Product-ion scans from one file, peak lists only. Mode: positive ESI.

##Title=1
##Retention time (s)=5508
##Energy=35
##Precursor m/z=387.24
Ion m/z	I(rel)
281.12	100
263.05	54
126.80	37
265.22	31
119.01	24
233.06	24
245.10	19
369.24	13
136.89	12
144.70	10
386.93	7
202.89	7
295.19	3
377.10	3
214.96	3
185.03	3
342.39	2
326.42	2

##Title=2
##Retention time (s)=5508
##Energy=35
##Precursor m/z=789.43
Ion m/z	I(rel)
777.18	100
771.34	71
769.14	47
772.79	40
746.29	27
711.70	25
773.85	19
660.19	16
780.67	15
730.48	14
745.03	14
704.95	13
643.10	12
712.95	12
671.01	12
710.57	11
723.86	11
731.45	10

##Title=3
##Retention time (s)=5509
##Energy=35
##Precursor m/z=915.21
Ion m/z	I(rel)
460.48	100
688.43	95
829.01	81
791.79	75
870.64	69
804.57	68
852.34	62
689.40	59
841.95	59
842.76	55
696.05	54
850.71	45
897.70	43
829.94	42
803.61	40
695.18	40
796.72	37
485.32	34

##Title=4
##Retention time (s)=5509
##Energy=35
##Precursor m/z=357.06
Ion m/z	I(rel)
339.25	100
345.17	95
356.76	84
286.98	74
301.19	71
313.11	65
318.75	59
284.88	53
296.87	51
330.48	48
285.97	47
315.14	44
338.43	44
351.29	42
302.06	41
333.75	37
341.55	37
268.97	36

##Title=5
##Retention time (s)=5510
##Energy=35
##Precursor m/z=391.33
Ion m/z	I(rel)
373.09	100
347.13	98
316.32	74
148.98	47
330.80	45
347.90	43
278.93	42
345.87	35
318.68	28
367.37	28
335.12	25
268.84	25
349.95	25
362.89	24
335.95	24
365.48	23
333.07	22
374.51	20

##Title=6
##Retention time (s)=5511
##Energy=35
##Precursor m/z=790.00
Ion m/z	I(rel)
771.39	100
777.89	95
772.54	78
776.20	49
769.67	45
710.97	38
717.99	36
711.73	30
725.90	28
716.02	25
715.29	24
723.27	23
728.26	23
662.26	21
669.60	21
724.11	20
774.06	20
731.61	19

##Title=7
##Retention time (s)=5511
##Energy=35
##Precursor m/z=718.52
Ion m/z	I(rel)
575.39	100
626.01	84
485.11	47
460.33	40
700.28	38
467.29	36
450.13	31
705.34	30
709.24	29
703.46	28
468.36	26
440.32	26
704.22	26
654.44	25
353.25	24
655.16	21
445.88	21
661.07	19

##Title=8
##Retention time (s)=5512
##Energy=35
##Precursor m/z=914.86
Ion m/z	I(rel)
688.53	100
852.44	94
753.69	75
460.33	72
791.33	65
689.87	58
903.39	55
797.39	53
751.93	53
575.27	51
841.90	47
694.93	46
803.61	44
829.41	44
353.43	43
897.10	40
345.36	39
468.50	36

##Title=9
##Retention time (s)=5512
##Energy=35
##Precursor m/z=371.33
Ion m/z	I(rel)
353.11	100
355.24	73
301.16	57
311.12	50
354.20	37
319.96	36
345.43	36
330.16	33
365.72	32
347.55	30
363.63	28
368.41	27
314.21	25
360.60	25
313.13	24
302.92	24
284.00	24
172.07	22

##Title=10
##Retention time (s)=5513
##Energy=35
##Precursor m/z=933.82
Ion m/z	I(rel)
890.51	100
688.52	42
871.13	41
723.48	30
891.75	28
871.85	27
772.71	25
861.39	23
575.31	21
803.51	20
918.98	19
916.55	18
921.70	17
859.30	17
842.88	16
485.33	15
694.97	15
847.89	15

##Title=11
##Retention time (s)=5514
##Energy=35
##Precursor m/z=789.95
Ion m/z	I(rel)
772.50	100
777.89	90
774.56	87
773.56	85
771.55	75
776.50	74
770.78	64
729.46	56
769.72	49
699.84	45
725.13	42
717.54	36
780.49	36
745.04	35
707.65	34
726.96	32
730.56	31
668.55	29

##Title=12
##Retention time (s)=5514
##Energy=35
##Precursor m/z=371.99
Ion m/z	I(rel)
354.01	100
300.43	50
372.18	50
354.90	38
314.10	33
302.24	33
315.56	30
345.59	29
366.30	26
327.44	23
361.12	23
280.20	22
247.53	21
311.39	18
368.46	17
308.86	16
329.61	15
282.03	15

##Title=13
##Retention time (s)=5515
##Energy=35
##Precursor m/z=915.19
Ion m/z	I(rel)
688.47	100
575.43	80
829.56	66
753.54	63
803.75	61
695.06	60
841.99	56
695.82	54
852.53	51
460.22	49
751.84	41
345.41	36
853.38	36
786.02	35
792.08	29
806.90	29
847.05	27
689.48	22

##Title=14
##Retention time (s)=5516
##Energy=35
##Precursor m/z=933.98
Ion m/z	I(rel)
890.50	100
848.49	65
810.60	60
723.72	56
891.59	54
688.51	50
772.72	45
804.91	33
871.70	29
870.72	28
460.33	26
803.72	25
695.23	22
575.35	21
689.45	20
826.77	18
859.37	17
817.14	15

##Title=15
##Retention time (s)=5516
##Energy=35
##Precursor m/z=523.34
Ion m/z	I(rel)
461.15	100
478.49	41
463.27	36
504.50	26
462.62	25
505.44	22
458.63	19
431.04	15
506.20	12
514.09	12
503.50	11
350.41	10
390.34	9
403.90	9
332.47	9
495.97	9
467.13	8
411.85	8

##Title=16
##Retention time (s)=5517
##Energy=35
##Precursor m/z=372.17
Ion m/z	I(rel)
354.06	100
371.96	72
362.89	28
301.71	27
312.21	20
327.20	20
345.16	20
366.67	17
315.93	17
319.89	16
284.14	14
365.38	13
269.06	13
311.29	13
291.25	12
344.25	12
346.89	12
368.99	12

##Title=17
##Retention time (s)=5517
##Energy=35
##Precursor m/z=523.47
Ion m/z	I(rel)
461.04	100
463.16	40
505.19	32
506.19	18
478.38	15
479.09	14
517.37	11
456.18	9
404.08	9
365.50	8
462.10	7
507.17	7
514.18	7
433.07	6
503.88	6
459.22	5
515.19	5
467.21	5

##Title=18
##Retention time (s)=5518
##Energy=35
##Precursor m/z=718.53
Ion m/z	I(rel)
575.47	100
705.41	37
460.34	31
709.49	30
654.09	24
485.40	24
626.04	20
467.28	19
703.58	19
588.49	18
675.67	18
353.36	17
325.29	17
700.31	16
468.41	16
635.45	16
576.64	16
660.87	15

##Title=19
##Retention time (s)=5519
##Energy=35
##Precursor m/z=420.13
Ion m/z	I(rel)
402.31	100
419.74	53
401.26	50
360.07	35
396.70	30
364.09	29
411.05	28
300.28	27
235.07	24
274.69	24
375.30	24
347.20	22
293.15	22
363.46	20
392.30	20
346.21	20
329.99	18
331.05	18

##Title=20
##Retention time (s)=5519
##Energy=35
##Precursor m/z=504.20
Ion m/z	I(rel)
448.10	100
443.16	51
428.20	35
476.09	21
372.10	15
463.37	12
252.07	10
358.04	8
475.44	8
486.44	7
342.20	6
444.25	6
485.49	6
269.77	5
420.07	5
345.99	4
410.12	4
343.09	4

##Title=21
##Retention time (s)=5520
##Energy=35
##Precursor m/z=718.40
Ion m/z	I(rel)
575.49	100
625.94	56
700.26	44
460.21	39
701.93	39
655.07	36
467.37	35
705.32	32
704.16	29
468.37	29
702.91	29
709.83	27
674.98	27
485.32	25
651.42	22
654.07	21
660.78	21
706.98	21

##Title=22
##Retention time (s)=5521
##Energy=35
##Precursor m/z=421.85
Ion m/z	I(rel)
331.80	100
403.33	71
404.22	68
385.22	48
380.01	28
412.96	28
365.09	28
397.77	27
378.11	25
293.29	25
360.90	25
363.80	22
347.10	21
361.80	20
349.20	19
317.89	18
276.54	18
421.87	17

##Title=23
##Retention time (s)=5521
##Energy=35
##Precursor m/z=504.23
Ion m/z	I(rel)
448.12	100
443.27	45
428.04	43
475.81	33
371.94	15
463.20	12
342.05	8
357.98	8
419.97	8
252.02	7
269.68	6
486.25	5
343.04	5
410.23	5
286.07	4
340.24	4
354.10	4
485.30	4

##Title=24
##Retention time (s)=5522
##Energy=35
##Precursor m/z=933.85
Ion m/z	I(rel)
890.61	100
804.62	46
723.67	45
848.16	42
871.30	37
772.67	36
803.63	32
810.25	28
688.45	27
694.76	21
575.46	20
844.10	19
460.42	18
916.16	17
859.24	16
353.25	16
917.88	15
780.24	15

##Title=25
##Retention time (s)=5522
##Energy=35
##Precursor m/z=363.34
Ion m/z	I(rel)
302.06	100
319.72	93
344.99	89
318.83	77
317.87	48
362.95	47
321.93	40
343.13	40
241.95	35
354.33	35
348.65	35
346.53	32
279.29	32
351.58	31
270.55	28
303.41	28
290.80	27
324.89	26

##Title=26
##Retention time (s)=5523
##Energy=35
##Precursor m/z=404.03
Ion m/z	I(rel)
387.23	100

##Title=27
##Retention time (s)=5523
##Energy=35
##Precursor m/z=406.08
Ion m/z	I(rel)
349.10	100
286.94	99
231.04	88
388.20	34
387.36	10
288.15	5
232.08	5
175.04	4
346.23	3
350.17	2

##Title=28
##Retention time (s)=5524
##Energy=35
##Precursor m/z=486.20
Ion m/z	I(rel)
366.05	100
319.91	52
234.07	45
260.03	42
468.38	31
412.20	29
467.62	28
191.97	27
290.17	27
245.99	23
457.64	22
199.81	18
430.37	17
275.96	12
425.93	12
358.36	12
271.95	11
411.52	11

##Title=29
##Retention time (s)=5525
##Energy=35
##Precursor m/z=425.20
Ion m/z	I(rel)
289.15	100
407.20	87
365.17	23
304.98	21
337.16	17
424.97	17
381.61	14
406.25	14
368.15	13
352.44	13
267.26	12
399.91	12
402.05	11
351.03	11
221.07	11
408.23	11
383.46	11
369.21	10

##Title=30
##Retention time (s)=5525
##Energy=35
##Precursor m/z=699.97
Ion m/z	I(rel)
575.40	100
629.34	59
686.98	29
460.37	25
576.37	24
688.63	21
630.09	19
583.50	18
681.47	17
689.53	15
687.95	13
619.38	12
446.54	12
690.90	11
683.83	11
684.89	11
638.98	10
456.12	10

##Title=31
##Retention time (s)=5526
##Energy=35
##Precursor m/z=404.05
Ion m/z	I(rel)
387.08	100

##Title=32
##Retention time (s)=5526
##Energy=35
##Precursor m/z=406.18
Ion m/z	I(rel)
287.04	100
349.17	96
231.07	88
388.12	27
387.33	8
232.04	4
174.86	4
288.03	4

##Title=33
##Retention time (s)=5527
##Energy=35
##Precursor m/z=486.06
Ion m/z	I(rel)
468.22	100
366.14	84
467.31	81
233.88	64
320.02	55
260.03	49
412.24	41
425.16	40
191.91	39
430.03	35
470.80	20
289.90	20
457.33	18
471.80	18
426.25	18
424.18	17
371.49	17
316.08	17

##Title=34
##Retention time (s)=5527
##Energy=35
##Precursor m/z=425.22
Ion m/z	I(rel)
289.14	100
407.20	63
401.95	20
406.50	17
305.21	16
364.97	15
334.78	15
425.06	14
381.72	14
398.98	13
384.15	12
369.05	10
351.73	10
256.08	10
253.00	10
367.18	9
375.28	9
410.51	8

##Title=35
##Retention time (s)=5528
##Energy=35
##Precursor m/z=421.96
Ion m/z	I(rel)
412.83	100
331.81	71
403.20	59
404.24	54
361.81	33
349.34	33
385.39	23
329.25	18
365.10	17
317.98	16
378.54	16
301.28	15
362.59	14
377.66	14
369.21	13
257.05	13
229.16	12
406.79	12

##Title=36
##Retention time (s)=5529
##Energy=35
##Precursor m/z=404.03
Ion m/z	I(rel)
387.16	100
386.55	12
288.14	5
385.16	3
361.59	2

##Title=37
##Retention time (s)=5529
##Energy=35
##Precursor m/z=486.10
Ion m/z	I(rel)
366.07	100
468.27	57
425.22	56
234.10	55
260.05	54
430.29	45
289.92	41
191.92	40
457.69	40
412.39	38
319.97	36
467.58	32
199.93	29
466.75	23
411.62	22
245.97	22
317.92	21
226.89	20

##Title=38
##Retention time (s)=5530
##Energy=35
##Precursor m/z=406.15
Ion m/z	I(rel)
287.05	100
231.05	92
349.13	90
388.21	28
387.41	8
175.00	4
232.13	3
288.08	2
331.16	2

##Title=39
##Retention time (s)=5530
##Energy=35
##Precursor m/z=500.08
Ion m/z	I(rel)
458.17	100
476.00	95
372.95	58
475.39	24
424.09	13
440.30	8
394.09	8
441.45	7
380.17	6
428.15	6
481.27	5
482.30	5
490.62	3
492.40	3
442.12	3
379.46	3
439.38	3
367.74	3

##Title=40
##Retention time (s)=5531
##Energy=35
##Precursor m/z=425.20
Ion m/z	I(rel)
289.05	100
407.23	62
406.03	23
381.89	21
401.81	18
334.94	16
384.24	15
398.97	12
365.30	12
305.32	11
354.35	11
424.97	11
368.38	11
408.28	11
249.08	10
414.22	10
380.77	9
309.25	9

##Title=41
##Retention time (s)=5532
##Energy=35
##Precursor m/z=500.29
Ion m/z	I(rel)
372.85	100
440.17	41
380.07	24
459.07	18
424.20	17
481.88	13
394.06	12
441.73	11
368.15	8
477.20	7
356.09	7
472.03	6
444.01	5
476.28	5
457.96	5
429.27	4
409.92	4
500.07	4

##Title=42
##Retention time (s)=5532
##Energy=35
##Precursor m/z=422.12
Ion m/z	I(rel)
412.84	100
404.22	73
331.79	61
403.36	32
378.38	29
385.35	28
405.18	27
362.17	26
361.36	24
349.31	21
348.29	17
422.12	17
160.06	15
332.97	14
369.82	12
256.91	11
352.67	11
329.25	11

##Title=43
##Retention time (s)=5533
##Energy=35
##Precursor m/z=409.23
Ion m/z	I(rel)
289.19	100
391.10	22
349.23	13
318.83	13
288.55	12
385.97	12
390.24	12
399.67	10
290.23	9
334.81	8
367.90	8
291.16	8
392.11	7
348.14	6
351.24	6
335.96	5
294.29	5
326.80	5

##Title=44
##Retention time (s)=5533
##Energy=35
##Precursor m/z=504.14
Ion m/z	I(rel)
448.19	100
443.10	50
428.15	34
476.01	30
463.22	16
372.09	14
475.28	9
486.29	8
342.03	8
419.88	8
252.07	7
460.66	7
485.45	7
410.17	6
343.09	6
358.04	5
487.06	5
354.02	5

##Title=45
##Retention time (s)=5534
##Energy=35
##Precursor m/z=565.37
Ion m/z	I(rel)
547.55	100
377.29	60
556.49	37
459.32	35
546.50	31
321.24	29
478.42	26
548.39	25
550.97	25
505.34	23
491.81	22
499.63	22
443.36	20
553.57	19
476.51	18
490.01	16
203.97	16
555.15	16

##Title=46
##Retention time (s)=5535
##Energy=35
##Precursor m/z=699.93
Ion m/z	I(rel)
575.44	100
629.79	66
629.05	45
460.48	37
688.51	29
576.45	24
687.74	20
574.81	18
636.19	17
684.06	17
456.00	16
447.07	14
526.11	14
686.60	13
540.19	13
619.24	13
583.64	13
446.08	12

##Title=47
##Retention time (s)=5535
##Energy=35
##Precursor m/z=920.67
Ion m/z	I(rel)
688.55	100
694.97	74
908.43	57
796.92	54
575.51	43
689.57	43
803.50	41
804.53	34
834.37	31
460.41	29
695.65	26
852.08	25
758.83	24
839.48	23
858.97	23
859.95	22
849.49	22
485.13	22

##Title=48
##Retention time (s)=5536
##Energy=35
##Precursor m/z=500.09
Ion m/z	I(rel)
475.89	100
458.13	76
372.87	56
424.17	11
440.05	10
394.09	9
481.40	8
441.76	8
482.38	5
427.97	4
368.17	4
471.79	4
433.54	3
380.08	3
489.63	3
298.03	3
337.88	3
342.12	3

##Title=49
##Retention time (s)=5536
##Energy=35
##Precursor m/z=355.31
Ion m/z	I(rel)
284.91	100
266.95	31
339.02	8
285.73	7
331.29	5
269.03	5
337.12	5
342.77	4
313.31	3
344.03	3
311.04	3
328.12	3
296.86	3
281.17	3
180.19	3
349.15	3
314.92	3
332.04	3

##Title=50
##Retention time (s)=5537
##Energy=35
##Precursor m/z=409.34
Ion m/z	I(rel)
289.04	100
391.38	21
385.89	16
290.20	15
348.99	14
318.81	12
291.20	12
365.14	11
392.56	11
390.57	11
367.95	10
294.36	6
400.09	5
336.02	5
352.60	5
383.35	5
287.96	4
403.45	4

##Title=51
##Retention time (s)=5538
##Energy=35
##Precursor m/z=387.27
Ion m/z	I(rel)
281.09	100
263.02	58
127.00	41
265.08	32
118.97	26
232.98	18
369.08	17
244.99	16
144.91	14
136.89	8
203.07	8
246.97	3
386.90	3
214.61	3
223.17	2
334.97	2

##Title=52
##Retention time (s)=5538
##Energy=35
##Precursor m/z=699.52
Ion m/z	I(rel)
575.37	100
629.38	76
688.55	41
460.38	27
455.80	17
686.57	16
685.64	14
576.45	14
539.79	13
638.46	12
583.60	10
681.56	10
526.66	10
630.19	10
446.73	10
619.19	9
684.56	9
445.82	9

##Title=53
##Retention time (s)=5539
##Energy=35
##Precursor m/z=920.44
Ion m/z	I(rel)
688.56	100
834.17	82
695.00	70
796.69	57
858.70	47
803.52	46
758.79	46
695.72	38
575.37	34
460.58	34
908.30	30
859.45	30
485.50	27
749.59	27
797.46	25
857.48	22
345.21	22
909.06	20

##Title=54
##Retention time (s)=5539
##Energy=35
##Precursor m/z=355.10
Ion m/z	I(rel)
284.90	100
267.01	25
269.07	11
354.91	10
310.58	5
339.18	5
336.60	5
351.39	3
343.06	3
232.74	3
298.24	3
299.29	3
283.05	3
329.95	3
290.90	3
337.40	2
326.99	2
328.75	2

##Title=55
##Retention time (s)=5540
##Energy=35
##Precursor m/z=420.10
Ion m/z	I(rel)
402.33	100
378.72	38
363.45	34
376.05	31
401.16	29
410.29	28
377.12	27
360.10	25
346.36	23
275.17	23
126.79	23
419.98	22
411.25	22
293.16	22
396.80	22
392.54	20
361.40	19
274.26	18

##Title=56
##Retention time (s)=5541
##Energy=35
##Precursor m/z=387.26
Ion m/z	I(rel)
280.99	100
263.11	53
126.93	41
265.10	35
118.88	26
232.97	18
244.99	17
144.95	12
369.18	11
136.79	9
202.98	7
223.04	4
214.80	4
368.07	4
369.89	3

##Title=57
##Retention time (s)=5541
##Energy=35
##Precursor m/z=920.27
Ion m/z	I(rel)
688.58	100
859.48	84
695.14	57
857.65	56
834.35	42
803.52	40
797.04	33
805.74	32
575.42	32
751.84	32
689.64	27
806.67	27
834.97	26
758.64	25
460.47	25
752.80	25
852.43	23
485.44	21

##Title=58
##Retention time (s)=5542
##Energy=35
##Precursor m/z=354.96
Ion m/z	I(rel)
284.95	100
266.99	32
337.09	8
354.89	7
310.70	6
339.06	5
268.98	5
336.21	5
300.94	4
313.37	4
344.74	4
214.91	3
331.79	3
311.47	3
328.73	3
328.12	3
299.20	3
342.04	3

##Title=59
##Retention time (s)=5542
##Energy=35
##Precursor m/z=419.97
Ion m/z	I(rel)
402.23	100
274.62	56
395.88	41
401.22	40
377.24	26
360.13	23
403.25	23
126.84	21
293.14	20
375.04	17
149.06	16
378.27	15
419.69	15
291.45	15
348.12	15
306.12	13
345.35	12
376.20	12

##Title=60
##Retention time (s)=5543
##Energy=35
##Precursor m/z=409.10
Ion m/z	I(rel)
289.06	100
391.13	19
390.30	16
318.87	15
287.91	14
348.21	13
386.02	12
349.16	11
385.20	9
334.88	9
365.05	9
333.91	8
352.20	8
399.70	8
290.19	8
351.44	7
209.91	7
345.13	7

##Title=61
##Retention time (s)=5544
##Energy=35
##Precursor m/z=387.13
Ion m/z	I(rel)
281.07	100
263.07	61
126.94	41
118.84	28
265.12	28
233.04	22
244.96	19
144.89	14
369.15	13
136.92	11
368.15	9
202.99	7
377.32	5
223.00	4
172.91	4
214.55	4
249.30	3
386.83	2

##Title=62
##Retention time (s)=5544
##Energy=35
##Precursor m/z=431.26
Ion m/z	I(rel)
320.95	100
318.93	74
413.21	74
360.82	55
407.78	31
343.17	30
390.06	18
412.44	17
310.91	17
358.74	15
371.27	14
359.71	14
208.93	14
422.31	12
357.73	11
414.14	10
388.06	10
387.12	10

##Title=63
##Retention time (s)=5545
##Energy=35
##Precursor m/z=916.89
Ion m/z	I(rel)
787.59	100
830.49	79
851.58	74
696.24	68
752.93	56
754.66	56
901.64	47
792.62	44
793.71	39
896.17	34
697.65	32
898.17	30
749.09	30
899.52	29
854.67	29
803.74	29
904.89	29
460.23	28

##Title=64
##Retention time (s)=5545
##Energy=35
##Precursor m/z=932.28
Ion m/z	I(rel)
916.33	100
914.28	73
920.24	49
912.77	39
918.06	37
758.99	27
846.13	22
814.67	21
841.81	20
575.45	20
688.47	19
865.19	18
869.21	18
768.05	17
859.20	17
808.69	17
890.44	14
771.28	14

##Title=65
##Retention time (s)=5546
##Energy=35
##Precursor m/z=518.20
Ion m/z	I(rel)
462.26	100
458.10	39
475.94	20
312.13	7
428.13	7
401.98	7
499.40	2

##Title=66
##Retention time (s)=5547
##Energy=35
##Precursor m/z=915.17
Ion m/z	I(rel)
688.59	100
695.04	66
803.67	54
791.40	52
575.46	47
460.40	47
829.03	39
852.39	38
695.79	36
753.46	34
751.55	30
345.30	26
485.33	25
689.56	22
752.26	22
870.05	20
841.57	20
467.31	19

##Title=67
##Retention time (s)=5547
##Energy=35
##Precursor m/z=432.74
Ion m/z	I(rel)
361.74	100
360.74	75
414.38	62
344.03	44
415.53	44
417.24	35
391.43	28
389.25	25
342.07	24
375.49	22
359.55	21
432.58	20
376.95	20
354.90	20
321.04	20
343.09	18
388.43	17
386.98	16

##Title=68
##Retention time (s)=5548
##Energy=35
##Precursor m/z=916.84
Ion m/z	I(rel)
854.28	100
345.06	69
804.55	60
699.09	58
898.70	52
853.14	48
696.54	40
754.07	38
841.00	37
315.16	36
794.24	34
592.96	33
839.64	32
807.66	31
700.69	30
797.37	28
690.47	27
689.39	27

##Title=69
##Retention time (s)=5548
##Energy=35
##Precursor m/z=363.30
Ion m/z	I(rel)
345.02	100
318.97	58
362.94	32
302.14	25
345.99	19
351.09	18
242.15	18
236.05	16
319.93	16
301.38	13
305.80	13
307.13	12
295.42	12
275.18	11
272.96	11
354.57	11
342.84	10
245.01	10

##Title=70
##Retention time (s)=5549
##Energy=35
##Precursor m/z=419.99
Ion m/z	I(rel)
402.16	100
274.91	54
403.22	50
401.25	35
293.08	32
410.84	30
419.92	28
396.88	26
395.96	26
329.74	25
303.94	22
377.91	22
359.61	22
348.23	20
345.66	20
375.99	19
300.09	17
374.86	17

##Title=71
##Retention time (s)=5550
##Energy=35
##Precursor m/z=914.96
Ion m/z	I(rel)
688.57	100
791.43	73
694.99	69
575.45	51
803.60	49
829.20	46
852.23	45
751.82	44
460.42	43
695.63	41
753.79	32
485.28	28
753.10	26
689.57	24
345.26	24
804.56	18
785.44	18
353.18	17

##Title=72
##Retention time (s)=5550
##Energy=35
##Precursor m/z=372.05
Ion m/z	I(rel)
353.68	100
369.51	39
354.44	37
360.66	31
362.89	28
301.57	28
303.40	27
372.26	25
313.05	25
327.12	23
357.60	22
214.04	21
328.05	20
298.16	20
321.33	18
330.20	18
311.97	17
328.82	16

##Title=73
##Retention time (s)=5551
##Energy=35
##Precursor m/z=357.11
Ion m/z	I(rel)
286.94	100
356.83	46
269.14	45
312.90	40
339.08	36
284.94	32
199.14	32
286.00	30
301.00	28
316.83	27
318.64	20
296.89	19
302.03	19
299.66	19
293.13	18
283.08	18
271.09	18
347.97	17

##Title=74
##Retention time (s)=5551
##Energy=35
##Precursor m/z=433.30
Ion m/z	I(rel)
320.87	100
418.18	76
407.35	52
415.38	51
322.94	47
375.30	46
360.13	46
362.92	40
361.24	38
388.99	34
419.52	34
345.41	33
331.14	33
376.99	32
362.15	32
414.49	31
424.10	29
391.35	29
